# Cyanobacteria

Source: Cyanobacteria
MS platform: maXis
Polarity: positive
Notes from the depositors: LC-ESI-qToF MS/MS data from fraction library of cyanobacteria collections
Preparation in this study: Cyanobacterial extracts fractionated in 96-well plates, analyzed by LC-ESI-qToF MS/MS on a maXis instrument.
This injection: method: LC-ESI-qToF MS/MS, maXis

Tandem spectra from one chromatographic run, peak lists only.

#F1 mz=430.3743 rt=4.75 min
strong (>30%): 311.294 312.299
medium (5-30%): 129.053 149.023 324.327 325.326 427.341 428.375
weak (<5%): 109.101 119.083 123.117 193.046 309.281 427.285 428.315 428.445

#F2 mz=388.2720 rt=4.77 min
strong (>30%): 202.095 202.197 209.107 221.109 233.173 247.134 251.197 265.067 265.164 288.192 303.234 347.797 370.268 371.275 385.295 386.294
medium (5-30%): 103.982 105.069 130.068 134.068 140.144 143.095 173.020 197.154 218.150 222.116 269.098 302.212 305.223 309.241 326.145 327.195 342.351 365.157 369.233 374.196

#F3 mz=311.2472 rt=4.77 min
strong (>30%): 109.104 111.120 125.140 147.120 149.092 149.128 153.114 159.117 179.146 181.120 183.083 183.140 189.163 190.169 207.105 208.902 226.948 230.885 233.206 239.195 247.131 248.184 251.143 262.998 273.257 274.261 275.261 291.272 293.211 293.249 296.297 299.158 309.128 309.203 309.239 309.286

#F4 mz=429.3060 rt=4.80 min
strong (>30%): 91.058 183.118 200.883 226.951 247.197 359.222
medium (5-30%): 111.081 165.072 173.097 181.104 189.081 194.131 195.136 215.174 241.105 247.128 269.189 283.089 284.242 289.170 299.247 302.884 311.291 330.165 331.269 350.318 362.936 365.138 369.246 379.222 381.269 387.695 391.289 411.331 412.306 413.291

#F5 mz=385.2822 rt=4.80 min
strong (>30%): 99.044 105.071 106.081 143.085 146.038 168.134 181.123 182.072 183.037 187.142 194.811 195.089 216.109 219.072 232.162 233.185 235.140 247.188 257.140 258.182 263.822 277.107 284.332 285.144 287.186 288.188 309.205 311.258 352.273 365.191 365.284 366.288 368.279 369.243 383.298
medium (5-30%): 169.096

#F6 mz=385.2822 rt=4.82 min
strong (>30%): 91.056 105.070 116.992 122.090 143.040 143.085 147.121 148.075 149.133 159.039 159.111 165.164 186.944 213.157 214.162 215.133 220.066 231.103 233.115 245.113 246.119 255.210 257.118 259.132 265.071 275.185 285.147 288.229 309.212 310.240 311.240 365.195 365.289 366.282 370.241 383.289

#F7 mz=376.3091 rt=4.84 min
strong (>30%): 119.089 132.116 191.111 209.081 211.112 222.117 223.126 235.128 251.090 289.860 309.168 309.193 326.716 329.160 335.160 355.178 366.151 374.275 374.304

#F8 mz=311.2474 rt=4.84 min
strong (>30%): 105.071 111.117 118.961 137.090 141.995 175.111 209.202 213.042 215.139 222.007 222.152 225.188 228.134 231.083 234.936 235.204 242.147 245.117 248.237 248.921 250.154 252.191 273.257 275.119 279.181 280.267 291.068 291.268 292.258 293.283 309.134 309.181 309.238

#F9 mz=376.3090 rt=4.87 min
strong (>30%): 374.304
medium (5-30%): 99.851 135.057 136.995 145.945 157.013 159.115 183.035 225.045 229.103 254.768 272.186 279.052 280.194 291.153 300.326 301.148 303.172 313.235 316.229 326.066 332.172 335.168 338.254 356.263 356.695 357.301 360.117 361.288

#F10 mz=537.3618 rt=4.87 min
strong (>30%): 235.131 236.132 319.225
medium (5-30%): 96.994 149.094 150.106 171.058 181.091 191.070 191.103 193.123 194.126 195.131 209.122 223.126 237.150 239.159 250.148 259.136 293.290 295.195 320.232 321.237 337.234 349.273 365.268 366.275 380.297 393.225 413.021 421.322 448.705 470.223 491.373 499.347 522.244

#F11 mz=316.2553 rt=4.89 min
strong (>30%): 105.069 122.095
medium (5-30%): 68.036 105.110 106.072 107.084 123.097 149.075 155.113 162.971 195.176 204.131 205.099 206.124 218.153 224.120 227.011 228.128 228.753 229.040 232.161 233.188 249.075 250.903 255.123 258.105 260.203 269.097 273.905 289.135 290.172 301.285

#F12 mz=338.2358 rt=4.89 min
strong (>30%): 119.087 301.287 319.299 336.325
medium (5-30%): 97.099 107.085 109.106 123.114 135.082 139.110 140.106 143.088 144.099 149.131 151.038 156.133 167.147 169.987 170.161 176.153 179.142 181.013 181.088 189.163 207.105 207.205 224.136 231.207 237.128 238.251 241.228 254.161 254.249 263.236 298.198 319.233

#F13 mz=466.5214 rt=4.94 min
strong (>30%): 133.086 235.127 296.103
medium (5-30%): 109.101 166.093 177.126 189.113 207.096 209.119 214.252 226.046 228.055 236.145 242.283 243.167 259.237 273.181 288.918 292.223 296.197 301.198 316.058 322.248 327.223 330.909 338.674 353.173 366.245 370.715 392.308 407.468 409.286 431.782 447.207 450.305 464.245

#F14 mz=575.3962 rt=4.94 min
strong (>30%): 100.054 175.114 178.988 213.111 231.119 250.163 257.123 258.123 259.115 261.119 263.129 285.229 310.180 319.219 320.233 337.272 350.891 361.211 369.237 373.168 381.196 384.073 424.927 435.101 499.331 541.326

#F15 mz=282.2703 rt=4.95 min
strong (>30%): 93.067 109.103 137.130 142.122 153.126 154.004 156.147 161.129 170.153 170.993 183.145 184.178 194.188 213.094 214.121 220.186 235.073 240.159 240.280 241.157 245.207 263.234 277.113 280.274

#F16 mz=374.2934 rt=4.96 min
strong (>30%): 146.985 155.080 182.053 187.117 210.862 230.986 246.124 297.177 297.253 305.243 308.863 326.097 330.170 330.688 331.145 349.115 354.236 359.288 372.151 372.257

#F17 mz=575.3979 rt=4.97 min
strong (>30%): 96.077 164.071 189.086 190.135 200.950 207.099 233.111 242.023 258.124 263.123 267.166 273.180 283.950 294.261 298.242 304.270 304.906 326.906 335.177 399.035 406.324 419.655 441.874 465.275 471.810 481.085 495.391 510.276 512.206 514.362 530.397 535.304 560.280 573.840

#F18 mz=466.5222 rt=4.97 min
strong (>30%): 125.090 136.048 158.918 180.079 193.111 194.041 207.096 209.020 218.941 221.108 235.124 239.099 240.116 242.283 262.942 263.152 267.128 284.161 295.204 335.261 339.197 353.206 358.306 366.226 381.231 385.178 390.261 392.316 408.236 408.292 422.146 444.161 445.290 463.290 464.245 464.305

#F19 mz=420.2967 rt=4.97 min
strong (>30%): 107.047 127.144 147.117 179.047 201.026 219.171 219.209 221.126 226.944 227.040 262.176 263.181 283.186 287.199 294.217 300.905 324.066 345.177 375.203 378.248 381.313 399.198 399.333 402.385

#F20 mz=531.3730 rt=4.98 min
strong (>30%): 101.048 129.068 140.072 158.971 177.092 197.153 227.055 236.136 251.041 252.118 277.096 284.151 293.020 300.701 332.120 334.143 353.206 375.247 398.904 468.789 489.297 490.301 493.334 497.325 511.589 516.318 528.290 529.081

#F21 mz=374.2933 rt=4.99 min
strong (>30%): 96.069 133.088 147.113 150.092 173.021 174.051 218.809 226.120 253.216 257.104 263.246 265.213 297.234 304.270 310.218 311.162 313.142 322.216 329.210 333.191 338.714 339.271 355.234 358.165 359.281 372.162 372.245

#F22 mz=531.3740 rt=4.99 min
strong (>30%): 131.079 162.096 202.009 206.121 219.103 235.132 259.122 263.239 299.226 313.263 315.241 316.111 324.345 330.120 353.203 363.249 409.153 410.878 424.160 433.504 440.164 450.864 451.266 453.331 460.303 471.270 491.307 493.099 493.307 497.320 499.209 529.285 529.365 529.456

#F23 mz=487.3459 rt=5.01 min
strong (>30%): 156.041 179.106 185.062 203.126 235.125 236.127 250.062 251.187 269.202 271.030 280.210 285.179 291.186 307.173 320.183 337.196 351.153 351.209 365.157 391.249 400.209 405.270 430.704 433.202 444.115 454.358 468.311 469.289 484.261 485.122 485.253 485.352
medium (5-30%): 284.182 383.158 419.142 429.243

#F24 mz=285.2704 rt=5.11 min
strong (>30%): 95.085 97.057 101.060 103.071 109.100 112.044 117.094 125.109 125.129 127.983 129.078 134.112 141.161 152.018 155.145 158.192 159.134 163.144 167.140 181.123 183.048 183.210 187.170 199.190 201.192 215.095 229.214 236.204 237.222 247.241 262.150 268.278 270.153 282.283 283.228 283.284

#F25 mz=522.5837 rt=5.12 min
strong (>30%): 134.048 193.051 270.317 273.176 274.185 276.167 294.242 304.222 441.297 472.136 479.186 506.315 506.454 519.343 520.333
medium (5-30%): 140.139 162.061 203.007 211.057 211.126 241.217 295.209 313.189 369.697 379.393 388.821 390.333 411.344 415.264 477.279 479.316 520.387 520.816

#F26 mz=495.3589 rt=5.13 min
strong (>30%): 229.216 257.195 267.161 268.171 285.172 303.183 304.192 371.296 380.303
medium (5-30%): 139.033 183.155 204.139 230.227 242.051 242.286 247.218 248.186 249.125 254.100 275.696 283.192 284.712 317.131 322.202 326.184 350.246 362.295 362.792 368.675 380.804 381.304 420.332 427.273 454.531 479.302 493.317

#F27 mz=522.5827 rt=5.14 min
strong (>30%): 273.179
medium (5-30%): 201.037 207.102 211.204 217.105 221.176 223.090 227.079 239.931 251.190 257.200 264.057 268.291 269.192 274.183 285.179 292.192 292.253 308.150 309.216 313.254 320.225 327.198 329.040 346.150 347.154 386.186 406.733 410.201 412.324 425.288 449.259 455.223 515.407 520.386 520.580

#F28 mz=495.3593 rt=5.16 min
strong (>30%): 131.043 178.134 182.055 215.094 229.217 242.242 257.203 266.200 267.164 268.171 275.205 285.170 303.182 304.184 343.197 362.292 362.782 371.293 371.370 371.811 380.816 381.316 383.164 383.815 389.832 408.263 409.151 437.279 443.695 453.324 493.342
medium (5-30%): 289.178 321.198 364.783 371.021 449.187

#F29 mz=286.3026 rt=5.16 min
strong (>30%): 109.099 151.013 167.195 179.089 195.132 196.070 215.202 220.936 226.282 229.212 248.195 267.168 268.299 269.309 275.174 275.207 275.693 284.224 284.292 284.327
medium (5-30%): 229.220 266.192 266.221 284.261

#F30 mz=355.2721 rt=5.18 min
strong (>30%): 267.160 285.175 303.184 331.184 353.307
medium (5-30%): 111.119 139.964 157.045 193.117 195.060 210.185 220.933 222.226 266.238 268.168 270.199 273.154 273.177 279.197 279.234 288.916 290.256 304.128 304.184 311.176 313.170 321.191 321.233 332.171 332.302 333.049 338.349 352.410 353.139 353.209 353.431

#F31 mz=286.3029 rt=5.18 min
strong (>30%): 168.987 197.084 198.026 220.212 229.219 233.112 239.035 251.177 261.045 261.141 262.046 263.168 265.086 267.161 268.311 269.296 284.294 284.333

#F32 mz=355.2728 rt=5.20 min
strong (>30%): 142.158 220.928 267.163 285.173 288.920 303.181 304.190 331.301 353.298
medium (5-30%): 98.115 147.091 177.962 210.184 211.059 217.079 232.926 233.084 242.144 272.152 279.008 279.131 288.209 289.169 295.276 301.143 311.173 321.153 327.202 332.307 335.280 337.304 338.340 338.403 339.191 353.158 353.267

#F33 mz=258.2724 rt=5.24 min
strong (>30%): 256.263
medium (5-30%): 107.082 116.102 124.908 148.124 162.976 172.170 214.092 219.048 220.226 228.110 240.981 253.888

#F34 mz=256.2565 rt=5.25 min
strong (>30%): 97.078 111.079 133.100 135.116 138.141 140.115 162.007 163.009 163.148 167.140 170.156 170.993 177.168 179.148 181.154 189.157 219.211 230.083 234.954 237.211 246.157
medium (5-30%): 127.934 134.980 139.107 211.265 221.064

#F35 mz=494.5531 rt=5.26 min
strong (>30%): 147.079 151.069 157.102 177.087 183.226 187.085 208.100 237.214 240.129 242.280 253.197 288.922 289.924 290.928 311.184 324.159 325.778 348.160 354.375 369.199 407.175 421.370 429.156 437.821 443.126 453.281 470.204 491.312

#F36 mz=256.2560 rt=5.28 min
strong (>30%): 101.062 102.087 111.079 112.118 121.101 122.136 125.095 128.147 135.116 139.109 149.136 153.125 163.147 167.142 171.136 171.853 173.131 177.160 177.185 178.980 179.140 185.149 195.130 195.177 219.205 220.212 221.212 231.137 233.051 237.216 238.226 239.127 246.731 254.193 254.243

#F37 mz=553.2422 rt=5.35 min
strong (>30%): 139.109 170.091 179.060 189.119 195.131 200.942 209.153 235.131 238.024 249.217 286.177 299.189 300.202 311.662 318.164 348.923 358.069 360.064 362.924 379.160 411.267 417.877 419.178 420.195 424.827 427.341 438.297 478.820 486.148 511.394 527.405 534.551 549.854 550.452 551.302 551.639

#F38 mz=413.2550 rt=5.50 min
strong (>30%): 108.087 129.057 132.052 133.093 155.125 161.129 177.161 207.117 223.105 226.214 260.248 264.203 283.257 284.185 295.160 297.285 300.281 301.136 301.208 316.197 319.742 323.214 331.217 335.295 336.188 353.338 357.138 369.360 371.160 372.165 382.060 396.414 397.287 410.261 411.154 411.186

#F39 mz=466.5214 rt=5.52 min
strong (>30%): 141.085 219.078 237.070 249.016 259.257 271.257 281.140 313.182 331.182 335.182 335.674 338.215 351.276 355.189 356.191 357.150 359.195 365.157 381.275 388.315 401.166 417.783 418.166 428.156 429.173 435.148 436.170 456.219 459.161 463.312 464.143 464.302 464.332 464.375

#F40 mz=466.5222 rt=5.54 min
strong (>30%): 130.036 140.972 198.983 242.287 257.108 263.947 267.041 282.192 306.260 313.266 321.214 341.133 353.256 356.187 379.202 403.329 405.154 422.319 463.303 464.195
